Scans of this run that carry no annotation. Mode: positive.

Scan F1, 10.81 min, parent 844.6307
#m/z (Th)	INTENSITY
85.0284	3
91.8679	5
113.0598	6
149.1639	4
150.8347	4
242.9179	4
295.6994	3
371.2552	8
483.3067	7
501.3209	5
591.5835	4
723.5522	9
739.5469	28
741.5607	7
754.6568	4
757.5590	100
776.5340	14
785.5507	11
844.6273	41

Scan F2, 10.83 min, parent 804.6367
#m/z (Th)	INTENSITY
81.0698	2
84.0809	6
85.0286	2
91.8682	4
99.9156	1
102.9410	2
113.0594	2
121.1014	1
130.0863	2
144.1019	16
146.8500	2
162.1130	5
179.1440	4
236.1492	97
303.2694	3
331.2636	18
412.3771	2
456.3676	21
471.5111	2
474.3789	43
548.3961	7
566.4047	11
727.3928	2
779.9023	2
804.6362	100

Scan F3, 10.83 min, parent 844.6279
#m/z (Th)	INTENSITY
85.0282	5
91.8670	8
119.0857	4
204.0049	4
214.8227	4
371.2570	8
480.9983	5
483.3103	10
723.5524	7
739.5464	28
741.5571	14
757.5578	100
776.5342	8
785.5485	17
844.6238	43

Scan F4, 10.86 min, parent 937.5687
#m/z (Th)	INTENSITY
81.0706	2
91.8668	6
109.8913	2
128.9380	2
201.0854	2
282.1358	3
297.1599	5
305.7932	2
497.3280	3
501.2487	3
529.2480	18
544.2316	4
557.2406	13
585.2354	13
589.2634	4
617.2603	100
631.2115	3
727.9647	3
895.5585	13

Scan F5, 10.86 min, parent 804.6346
#m/z (Th)	INTENSITY
80.0171	1
84.0811	3
85.1009	1
91.8661	2
95.0853	3
113.0594	2
131.0014	1
144.1019	17
162.1127	4
179.1432	3
200.1280	2
205.1598	2
236.1491	77
303.2684	2
306.1497	2
331.2632	14
369.3000	2
412.3801	2
456.3682	20
474.3791	38
481.9552	2
541.0090	2
548.3920	8
566.4034	13
715.3812	2
717.5720	2
760.6613	2
804.6336	100

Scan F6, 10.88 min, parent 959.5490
#m/z (Th)	INTENSITY
91.8669	6
279.0770	3
452.6515	3
502.2000	6
523.2332	16
527.2064	4
530.1943	4
545.2149	100
563.2244	12
567.2221	9
587.2246	3
589.2043	5
599.2497	10
605.2349	15
631.2203	4
649.2263	64
681.2507	29
765.8889	3
959.5517	40

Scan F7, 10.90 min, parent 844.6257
#m/z (Th)	INTENSITY
91.8667	8
97.0627	4
110.9168	4
113.0597	4
128.9271	3
146.9560	4
370.9635	5
371.2556	10
643.1935	4
723.5493	6
739.5494	23
757.5581	100
785.5503	17
844.6234	46

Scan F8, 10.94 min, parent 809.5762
#m/z (Th)	INTENSITY
91.8658	12
95.0850	4
128.1485	5
236.1498	9
497.3086	23
553.3311	9
809.5745	100

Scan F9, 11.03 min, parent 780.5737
#m/z (Th)	INTENSITY
85.0285	4
86.0967	1
95.0852	1
113.0597	7
142.1223	3
159.1354	1
312.2592	1
363.2504	4
365.2688	2
443.3187	2
465.2978	8
475.0348	1
677.5144	2
693.5055	100
706.5387	15
721.4973	2
780.5731	46

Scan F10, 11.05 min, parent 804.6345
#m/z (Th)	INTENSITY
75.9818	5
85.1087	4
91.8687	7
144.1018	13
162.1124	6
236.1492	75
259.0505	4
318.6916	5
331.2638	13
456.3702	18
474.3786	40
548.3933	9
566.4035	8
680.0623	5
759.1590	5
804.6340	100

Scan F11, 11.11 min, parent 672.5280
#m/z (Th)	INTENSITY
91.8665	12
146.9628	5
263.1162	4
277.0312	5
332.6636	4
430.3034	58
539.2045	5
672.5274	100

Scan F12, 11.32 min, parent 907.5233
#m/z (Th)	INTENSITY
140.8345	5
240.2225	5
481.6786	7
495.1669	7
496.1703	8
541.2081	14
552.2007	5
553.2218	56
569.2031	100
597.1978	15
628.2166	13
629.2244	40
798.7543	6

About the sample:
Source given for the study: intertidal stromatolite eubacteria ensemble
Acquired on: Q Exactive
Study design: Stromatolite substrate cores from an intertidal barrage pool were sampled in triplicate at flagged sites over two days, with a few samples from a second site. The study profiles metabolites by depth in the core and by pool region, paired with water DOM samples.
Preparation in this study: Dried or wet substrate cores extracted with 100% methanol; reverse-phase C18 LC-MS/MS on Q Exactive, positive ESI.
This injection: setting: Lower of pool; core depth: top; method: C18 reverse phase, positive ESI, Q Exactive; extract: methanol (100%); material: stromatolite substrate core; time: day 1
Data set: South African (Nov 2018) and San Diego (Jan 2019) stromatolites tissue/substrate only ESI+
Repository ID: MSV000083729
